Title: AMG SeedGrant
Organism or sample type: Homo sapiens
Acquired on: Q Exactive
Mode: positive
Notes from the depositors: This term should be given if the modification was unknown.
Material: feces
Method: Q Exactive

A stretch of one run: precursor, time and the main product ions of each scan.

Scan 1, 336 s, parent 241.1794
79.0550 = 0.023, 81.0704 = 0.104, 93.0703 = 0.026, 95.0859 = 0.043, 107.0858 = 0.026, 111.0442 = 0.028, 121.1013 = 0.071, 123.1171 = 0.078, 135.1166 = 0.025, 141.1273 = 0.423, 163.1485 = 0.028, 177.1638 = 0.065, 181.1586 = 0.327, 195.1736 = 0.019, 199.1686 = 0.036, 223.1696 = 0.044, 241.1795 = 1.000

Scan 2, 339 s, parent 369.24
95.0859 = 0.046, 145.1011 = 0.234, 197.1323 = 0.056, 199.1480 = 0.061, 209.1324 = 0.051, 239.1791 = 0.041, 243.1378 = 0.056, 253.1946 = 0.042, 305.2259 = 0.162, 323.2366 = 1.000, 333.2208 = 0.116, 351.2315 = 0.479, 369.2421 = 0.715

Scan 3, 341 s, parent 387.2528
145.1011 = 0.093, 147.1168 = 0.070, 305.2257 = 0.075, 323.2366 = 0.697, 333.2209 = 0.096, 351.2314 = 0.393, 369.2421 = 1.000

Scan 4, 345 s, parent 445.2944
171.1380 = 0.077, 283.1689 = 0.043, 285.1844 = 0.059, 391.2630 = 0.053, 409.2733 = 0.213, 427.2837 = 1.000, 445.2969 = 0.070

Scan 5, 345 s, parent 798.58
309.2572 = 0.117, 337.2520 = 0.047, 355.2628 = 0.182, 373.2734 = 0.430, 391.2839 = 1.000, 408.3105 = 0.091

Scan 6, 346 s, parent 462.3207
409.2732 = 0.113, 427.2839 = 1.000, 445.2941 = 0.056, 462.3216 = 0.110

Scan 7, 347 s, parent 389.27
215.1794 = 0.095, 325.2522 = 1.000, 335.2364 = 0.112, 353.2469 = 0.308, 371.2578 = 0.749, 389.2679 = 0.081

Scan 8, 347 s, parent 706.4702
309.2554 = 0.180, 337.2528 = 0.067, 355.2628 = 0.270, 373.2734 = 0.550, 391.2838 = 1.000

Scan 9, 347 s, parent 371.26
145.1011 = 0.068, 147.1167 = 0.176, 211.1479 = 0.044, 215.1792 = 0.104, 307.2413 = 0.087, 325.2522 = 1.000, 335.2364 = 0.146, 353.2470 = 0.342, 371.2578 = 0.646

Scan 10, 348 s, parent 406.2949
325.2520 = 0.327, 353.2469 = 0.122, 371.2576 = 1.000, 389.2679 = 0.474

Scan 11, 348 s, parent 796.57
309.2568 = 0.081, 325.2522 = 0.191, 353.2477 = 0.070, 355.2627 = 0.133, 371.2578 = 0.886, 372.2612 = 0.070, 373.2726 = 0.303, 389.2682 = 1.000, 390.2718 = 0.068, 391.2835 = 0.616, 406.2948 = 0.667, 408.3074 = 0.060

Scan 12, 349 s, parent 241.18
81.0704 = 0.563, 83.0860 = 0.172, 85.0655 = 0.121, 93.0702 = 0.238, 95.0859 = 0.486, 99.0808 = 0.866, 107.0859 = 0.495, 109.1015 = 0.332, 121.1015 = 0.465, 123.1171 = 0.280, 125.0962 = 0.724, 135.1167 = 0.208, 137.1328 = 0.124, 141.1270 = 0.289, 163.1480 = 0.958, 177.1636 = 0.489, 181.1230 = 0.124, 181.1586 = 0.901, 187.1481 = 0.351, 205.1588 = 0.657, 223.1691 = 1.000, 241.1774 = 0.952

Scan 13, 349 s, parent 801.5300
411.2502 = 1.000, 412.2534 = 0.358, 413.2639 = 0.841

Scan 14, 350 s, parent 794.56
325.2521 = 0.171, 353.2469 = 0.072, 371.2577 = 0.867, 389.2681 = 1.000, 406.2947 = 0.615

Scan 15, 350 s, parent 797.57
309.2579 = 0.067, 310.2602 = 0.061, 325.2518 = 0.160, 326.2555 = 0.182, 353.2461 = 0.068, 354.2503 = 0.074, 355.2623 = 0.104, 356.2653 = 0.099, 371.2575 = 0.804, 372.2610 = 0.956, 373.2677 = 0.399, 374.2737 = 0.262, 389.2681 = 0.892, 390.2716 = 1.000, 391.2803 = 0.656, 392.2856 = 0.517, 406.2949 = 0.550, 407.2982 = 0.609, 408.3016 = 0.204, 409.2358 = 0.045, 409.3038 = 0.089, 411.2513 = 0.075

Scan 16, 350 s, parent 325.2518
95.0860 = 0.012, 105.0701 = 0.009, 107.0858 = 0.016, 109.1015 = 0.012, 121.1013 = 0.009, 133.1011 = 0.009, 145.1011 = 0.075, 147.1167 = 0.180, 149.1326 = 0.008, 159.1167 = 0.017, 161.1325 = 0.020, 165.1273 = 0.036, 197.1323 = 0.018, 199.1481 = 0.022, 201.1638 = 0.010, 211.1480 = 0.018, 213.1636 = 0.023, 215.1792 = 0.029, 229.1582 = 0.010, 255.2104 = 0.021, 307.2417 = 0.124, 325.2523 = 1.000

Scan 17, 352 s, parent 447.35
89.0602 = 0.046, 95.0860 = 0.049, 97.1016 = 0.045, 109.1016 = 0.052, 137.0455 = 0.060, 149.0236 = 0.041, 171.1378 = 0.125, 229.1593 = 0.054, 269.1905 = 0.248, 271.2056 = 0.058, 285.1842 = 0.138, 287.2016 = 0.173, 371.2555 = 0.040, 393.2785 = 0.220, 411.2889 = 1.000, 429.2968 = 0.744

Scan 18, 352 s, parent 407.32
326.2556 = 0.325, 354.2504 = 0.118, 372.2612 = 1.000, 390.2715 = 0.433

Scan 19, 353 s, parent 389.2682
145.1011 = 0.062, 147.1167 = 0.148, 307.2417 = 0.069, 325.2522 = 0.754, 335.2365 = 0.096, 353.2471 = 0.239, 371.2577 = 1.000, 389.2683 = 0.055

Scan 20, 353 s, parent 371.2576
145.1011 = 0.107, 147.1167 = 0.260, 161.1324 = 0.044, 165.1274 = 0.060, 211.1481 = 0.040, 307.2415 = 0.105, 325.2522 = 1.000, 335.2365 = 0.107, 353.2470 = 0.275, 371.2577 = 0.757

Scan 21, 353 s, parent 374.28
310.2603 = 0.088, 328.2623 = 0.092, 338.2553 = 0.182, 356.2660 = 1.000, 374.2757 = 0.497

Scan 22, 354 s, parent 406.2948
325.2523 = 0.366, 353.2473 = 0.118, 371.2578 = 1.000, 389.2682 = 0.401

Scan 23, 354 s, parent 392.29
145.1011 = 0.065, 146.1046 = 0.056, 148.1203 = 0.051, 149.0233 = 0.208, 150.0268 = 0.102, 167.0337 = 0.057, 310.2606 = 0.572, 320.2449 = 0.052, 326.2556 = 0.142, 328.2627 = 0.283, 338.2550 = 0.211, 356.2654 = 0.717, 372.2617 = 0.063, 374.2721 = 1.000, 392.2855 = 0.123

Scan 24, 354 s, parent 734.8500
81.0340 = 0.046, 87.0446 = 0.048, 89.0602 = 0.188, 133.0858 = 0.168, 171.1379 = 1.000, 177.1119 = 0.071, 717.4640 = 0.111

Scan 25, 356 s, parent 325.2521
95.0861 = 0.012, 105.0702 = 0.012, 107.0857 = 0.012, 109.1013 = 0.010, 119.0856 = 0.012, 121.1015 = 0.011, 145.1010 = 0.060, 147.1167 = 0.165, 159.1163 = 0.014, 161.1322 = 0.027, 165.1275 = 0.033, 187.1481 = 0.014, 197.1322 = 0.017, 199.1478 = 0.024, 201.1633 = 0.012, 205.1581 = 0.015, 211.1478 = 0.018, 213.1632 = 0.021, 215.1790 = 0.028, 255.2103 = 0.021, 307.2418 = 0.112, 325.2522 = 1.000

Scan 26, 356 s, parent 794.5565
325.2521 = 0.163, 353.2469 = 0.071, 371.2578 = 0.840, 389.2682 = 1.000, 406.2948 = 0.624

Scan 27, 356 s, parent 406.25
149.1324 = 0.104, 325.2523 = 0.325, 335.2365 = 0.040, 353.2470 = 0.115, 371.2578 = 1.000, 389.2682 = 0.466

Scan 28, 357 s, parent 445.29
115.0758 = 0.029, 125.0962 = 0.076, 165.1272 = 0.032, 181.1222 = 0.057, 183.1379 = 0.058, 227.1426 = 0.040, 245.1534 = 0.044, 267.1741 = 0.030, 283.1695 = 0.032, 301.1791 = 0.068, 313.2153 = 0.035, 331.2263 = 0.137, 391.2630 = 0.109, 409.2733 = 0.386, 427.2836 = 0.697, 445.2941 = 1.000

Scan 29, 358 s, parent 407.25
149.1325 = 0.090, 150.1358 = 0.115, 326.2557 = 0.294, 330.1989 = 0.057, 336.2397 = 0.041, 354.2506 = 0.112, 372.2612 = 1.000, 390.2716 = 0.470

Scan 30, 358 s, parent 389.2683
145.1011 = 0.064, 147.1167 = 0.140, 165.1274 = 0.042, 307.2416 = 0.070, 325.2522 = 0.829, 335.2368 = 0.102, 353.2470 = 0.260, 371.2577 = 1.000, 389.2681 = 0.055

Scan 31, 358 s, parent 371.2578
145.1011 = 0.100, 147.1167 = 0.266, 165.1272 = 0.060, 268.2634 = 0.043, 307.2416 = 0.110, 325.2523 = 1.000, 335.2364 = 0.114, 353.2473 = 0.282, 371.2578 = 0.778

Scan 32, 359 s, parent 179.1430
79.0546 = 0.053, 81.0705 = 0.168, 91.0547 = 0.073, 93.0702 = 0.111, 95.0497 = 0.025, 95.0860 = 0.271, 105.0702 = 0.083, 107.0858 = 0.059, 109.0653 = 0.026, 109.1013 = 0.108, 119.0857 = 0.256, 121.1015 = 0.113, 123.0806 = 0.073, 123.1168 = 0.026, 133.1013 = 0.165, 135.1169 = 0.234, 137.0957 = 0.061, 155.9745 = 0.055, 161.1324 = 0.590, 179.1429 = 1.000

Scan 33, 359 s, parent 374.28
310.2602 = 0.041, 320.2451 = 0.041, 338.2555 = 0.185, 356.2661 = 1.000, 374.2765 = 0.496

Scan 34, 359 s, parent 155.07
95.0496 = 1.000, 97.0652 = 0.102, 113.9640 = 0.185, 123.0441 = 0.044, 125.0598 = 0.131, 127.0754 = 0.242, 131.9743 = 0.091, 155.0702 = 0.425

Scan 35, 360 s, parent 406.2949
107.0859 = 0.045, 149.1325 = 0.321, 325.2523 = 0.334, 329.1950 = 0.100, 335.2368 = 0.042, 353.2470 = 0.117, 371.2578 = 1.000, 389.2682 = 0.427

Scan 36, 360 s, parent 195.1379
79.0549 = 0.082, 81.0705 = 0.227, 93.0704 = 0.390, 95.0496 = 0.125, 95.0860 = 0.261, 107.0859 = 0.115, 121.0650 = 0.080, 121.1013 = 0.042, 133.1012 = 0.122, 135.0807 = 0.103, 135.1169 = 1.000, 149.0599 = 0.042, 149.1325 = 0.241, 159.1168 = 0.237, 167.0702 = 0.359, 177.1273 = 0.510, 195.1378 = 0.310

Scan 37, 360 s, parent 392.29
109.1012 = 0.043, 145.1011 = 0.084, 146.1045 = 0.051, 149.0233 = 0.762, 150.0266 = 0.393, 167.0337 = 0.190, 168.0368 = 0.096, 177.1640 = 0.044, 216.1818 = 0.041, 269.2103 = 0.050, 310.2606 = 0.726, 320.2450 = 0.079, 326.2563 = 0.089, 328.2644 = 0.211, 338.2552 = 0.252, 356.2658 = 0.912, 374.2744 = 1.000, 392.2867 = 0.154

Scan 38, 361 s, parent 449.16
287.2001 = 0.079, 325.2521 = 0.043, 371.2581 = 0.129, 383.0969 = 0.089, 389.2692 = 0.045, 403.1232 = 0.241, 408.1281 = 0.082, 413.3043 = 0.075, 421.1340 = 0.368, 426.1391 = 1.000, 444.1501 = 0.407

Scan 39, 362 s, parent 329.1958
79.0548 = 0.070, 93.0704 = 0.152, 107.0859 = 0.278, 121.1013 = 0.095, 149.1325 = 1.000

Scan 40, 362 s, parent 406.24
149.1324 = 0.121, 325.2522 = 0.350, 335.2365 = 0.040, 353.2471 = 0.125, 371.2578 = 1.000, 389.2682 = 0.442

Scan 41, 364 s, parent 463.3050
253.1948 = 0.270, 269.2114 = 0.050, 271.2053 = 1.000, 289.2158 = 0.472, 427.2797 = 0.046, 463.3044 = 0.725

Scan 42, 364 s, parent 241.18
81.0704 = 0.237, 87.0446 = 0.120, 93.0703 = 0.184, 95.0859 = 0.259, 107.0858 = 0.184, 109.1015 = 0.224, 111.1173 = 0.122, 113.0600 = 0.663, 115.0392 = 0.188, 121.1013 = 0.292, 135.0804 = 0.131, 149.0961 = 0.147, 153.0909 = 0.225, 163.1479 = 0.657, 167.1067 = 0.182, 177.1637 = 0.267, 181.1585 = 0.459, 187.1480 = 0.417, 195.1744 = 0.163, 205.1587 = 0.432, 223.1691 = 1.000, 241.1780 = 0.497

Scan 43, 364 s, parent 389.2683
145.1011 = 0.050, 147.1167 = 0.130, 307.2416 = 0.061, 325.2522 = 0.718, 335.2365 = 0.081, 353.2469 = 0.222, 371.2576 = 1.000, 389.2677 = 0.062

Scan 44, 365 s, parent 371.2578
145.1012 = 0.102, 147.1167 = 0.274, 165.1272 = 0.054, 199.1478 = 0.045, 307.2416 = 0.114, 325.2521 = 1.000, 335.2365 = 0.125, 353.2470 = 0.264, 371.2577 = 0.779

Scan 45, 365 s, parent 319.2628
81.0705 = 0.738, 87.0446 = 0.269, 93.0705 = 0.272, 95.0859 = 0.830, 107.0858 = 0.300, 109.1013 = 0.438, 113.0598 = 0.794, 119.0857 = 0.225, 121.1013 = 0.477, 123.1168 = 0.452, 133.1012 = 0.215, 135.1168 = 0.282, 137.1326 = 0.199, 145.1012 = 0.213, 149.1325 = 0.267, 159.1164 = 0.268, 161.1323 = 0.269, 163.1481 = 0.207, 245.2256 = 0.452, 283.2424 = 0.227, 301.2515 = 0.716, 319.2631 = 1.000

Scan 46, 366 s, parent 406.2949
147.1168 = 0.041, 149.1324 = 0.076, 325.2521 = 0.344, 353.2469 = 0.122, 371.2576 = 1.000, 389.2680 = 0.437

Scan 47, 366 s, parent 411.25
340.2712 = 0.111, 358.2818 = 1.000, 376.2921 = 0.062, 411.2498 = 0.939

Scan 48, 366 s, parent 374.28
320.2452 = 0.066, 338.2556 = 0.338, 356.2661 = 1.000, 374.2763 = 0.379

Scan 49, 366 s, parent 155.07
95.0496 = 1.000, 97.0652 = 0.098, 113.9639 = 0.130, 123.0442 = 0.044, 125.0599 = 0.127, 127.0754 = 0.253, 131.9743 = 0.055, 155.0702 = 0.430

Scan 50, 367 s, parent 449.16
183.1743 = 0.045, 371.2567 = 0.053, 383.0971 = 0.089, 403.1230 = 0.201, 408.1273 = 0.099, 421.1339 = 0.361, 426.1392 = 1.000, 444.1499 = 0.394

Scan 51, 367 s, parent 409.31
320.2451 = 0.048, 338.2557 = 0.312, 356.2662 = 1.000, 374.2766 = 0.557, 409.3132 = 0.342

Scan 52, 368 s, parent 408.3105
319.2417 = 0.049, 337.2521 = 0.307, 355.2628 = 1.000, 373.2732 = 0.589, 408.3104 = 0.364

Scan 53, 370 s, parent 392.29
149.0233 = 1.000, 150.0267 = 0.510, 167.0338 = 0.227, 168.0371 = 0.123, 310.2606 = 0.214, 328.2658 = 0.058, 338.2565 = 0.070, 356.2661 = 0.288, 357.2757 = 0.059, 374.2751 = 0.287

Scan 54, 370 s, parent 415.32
105.0702 = 0.065, 119.0857 = 0.213, 133.1012 = 0.104, 147.1168 = 0.051, 175.1481 = 1.000, 397.3102 = 0.073

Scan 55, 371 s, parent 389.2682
145.1011 = 0.048, 147.1167 = 0.103, 307.2412 = 0.063, 325.2523 = 0.669, 335.2366 = 0.082, 353.2471 = 0.214, 371.2577 = 1.000, 389.2684 = 0.063

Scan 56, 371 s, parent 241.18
81.0704 = 0.222, 93.0703 = 0.178, 95.0860 = 0.334, 97.0652 = 0.111, 107.0855 = 0.164, 109.1016 = 0.183, 113.0600 = 0.613, 115.0392 = 0.136, 121.1013 = 0.357, 123.1171 = 0.133, 149.0958 = 0.130, 153.0912 = 0.114, 163.1479 = 0.563, 167.1067 = 0.122, 177.1637 = 0.307, 181.1584 = 0.455, 187.1480 = 0.460, 195.1747 = 0.158, 200.2013 = 0.170, 205.1587 = 0.360, 223.1691 = 1.000, 241.1770 = 0.580

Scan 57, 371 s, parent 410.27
171.1378 = 0.554, 339.2675 = 0.110, 357.2783 = 1.000, 375.2861 = 0.074, 410.2737 = 0.041

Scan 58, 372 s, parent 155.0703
95.0496 = 1.000, 97.0652 = 0.125, 113.9639 = 0.242, 123.0443 = 0.043, 125.0598 = 0.136, 127.0754 = 0.242, 131.9743 = 0.112, 155.0701 = 0.455

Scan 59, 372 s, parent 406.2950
149.1325 = 0.079, 325.2522 = 0.336, 353.2470 = 0.120, 371.2577 = 1.000, 389.2681 = 0.490, 406.2951 = 0.042

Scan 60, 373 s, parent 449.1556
183.1746 = 0.051, 199.1690 = 0.082, 289.2155 = 0.048, 383.0968 = 0.166, 385.1118 = 0.054, 403.1231 = 0.555, 408.1281 = 0.130, 421.1338 = 0.728, 426.1389 = 1.000, 431.3127 = 0.043, 444.1497 = 0.390
